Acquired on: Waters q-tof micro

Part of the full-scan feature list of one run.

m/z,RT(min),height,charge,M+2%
757.482,3.93,1.7e3,1,-
590.522,3.93,3.4e3,-,-
728.548,3.93,1.4e3,-,-
817.559,3.93,4.2e3,-,-
637.559,3.93,2.1e3,-,-
831.692,3.93,1.9e3,-,-
836.541,3.94,3.6e3,-,-
810.538,3.94,2.3e3,-,-
772.537,3.94,2.1e3,-,-
761.505,3.94,1.8e3,1,-
843.565,3.94,1.6e3,-,-
715.573,3.94,9.8e3,1,-
708.550,3.94,1.6e3,-,-
338.343,3.94,2.9e3,1,-
834.514,3.94,2.2e3,-,-
816.559,3.95,9.1e3,-,-
365.304,3.95,2.0e3,1,-
823.583,3.95,1.7e3,-,-
801.565,3.95,1.5e3,-,-
850.557,3.95,1.5e3,-,-
773.522,3.95,1.4e3,-,-
597.487,3.95,2.7e3,1,-
844.592,3.95,1.4e3,-,-
829.681,3.96,5.3e3,-,-
742.571,3.96,3.1e3,-,-
802.602,3.96,2.2e3,-,-
748.574,3.96,1.8e3,-,-
818.569,3.96,1.5e3,-,-
834.526,3.96,3.0e3,1,-
762.527,3.96,2.8e3,-,-
815.533,3.96,1.7e3,-,-
734.568,3.96,5.9e3,1,-
722.569,3.96,2.3e3,-,-
625.516,3.96,1.8e3,-,-
816.547,3.97,4.4e3,-,-
786.507,3.97,3.4e3,-,-
830.685,3.97,3.2e3,-,-
823.538,3.97,1.7e3,-,-
775.551,3.97,1.5e3,-,-
776.554,3.97,7.3e3,-,-
563.503,3.97,5.5e3,-,-
725.557,3.97,4.7e3,1,18
861.550,3.97,3.9e3,1,29
760.522,3.97,3.4e3,1,-
728.518,3.97,3.3e3,-,-
623.504,3.97,3.2e3,-,-
782.495,3.97,3.1e3,-,-
810.521,3.97,2.1e3,-,-
625.524,3.97,1.8e3,-,-
692.538,3.97,6.3e3,-,-
847.524,3.97,2.0e3,-,-
615.530,3.97,1.5e3,-,-
788.578,3.97,1.4e3,-,-
161.133,3.97,1.4e3,-,-
712.526,3.98,3.5e3,1,-
748.545,3.98,3.1e3,-,-
754.535,3.98,2.8e3,-,-
636.494,3.98,2.1e3,1,-
688.532,3.99,2.7e3,-,-
816.585,4.00,4.1e3,-,-
802.545,4.00,2.1e3,-,-
735.560,4.00,1.9e3,-,-
761.568,4.00,1.7e3,-,-
702.544,4.00,1.6e3,-,-
928.590,4.00,1.1e4,1,-
772.530,4.00,7.2e3,1,-
715.551,4.00,6.7e3,-,-
760.578,4.00,6.7e3,-,-
778.611,4.00,4.5e3,-,-
688.494,4.00,4.3e3,-,-
774.557,4.00,1.9e3,-,-
741.530,4.01,1.0e4,1,-
933.546,4.01,7.6e3,1,-
814.541,4.01,7.4e3,1,-
847.539,4.01,2.9e3,1,-
822.580,4.01,2.8e3,-,-
742.527,4.01,2.4e3,-,-
777.608,4.01,5.5e3,-,-
935.558,4.01,4.2e3,1,23
803.663,4.01,1.8e3,-,-
802.584,4.01,1.6e3,-,-
910.550,4.01,2.0e3,-,-
769.551,4.01,1.9e3,-,-
802.528,4.01,1.7e3,-,-
891.636,4.01,1.6e3,-,-
864.623,4.02,4.3e3,1,33
786.580,4.02,2.1e3,-,-
832.745,4.02,1.4e3,1,-
696.498,4.02,9.2e3,1,13
807.027,4.02,4.2e3,-,-
870.600,4.02,3.8e3,-,-
896.539,4.02,7.1e3,1,27
715.537,4.02,4.5e3,-,-
908.615,4.02,3.7e3,1,-
666.637,4.02,2.3e3,-,-
836.518,4.02,1.5e3,-,-
816.562,4.03,6.5e3,-,-
494.565,4.03,1.8e3,-,-
857.584,4.03,1.6e3,-,-
817.551,4.04,2.2e3,-,-
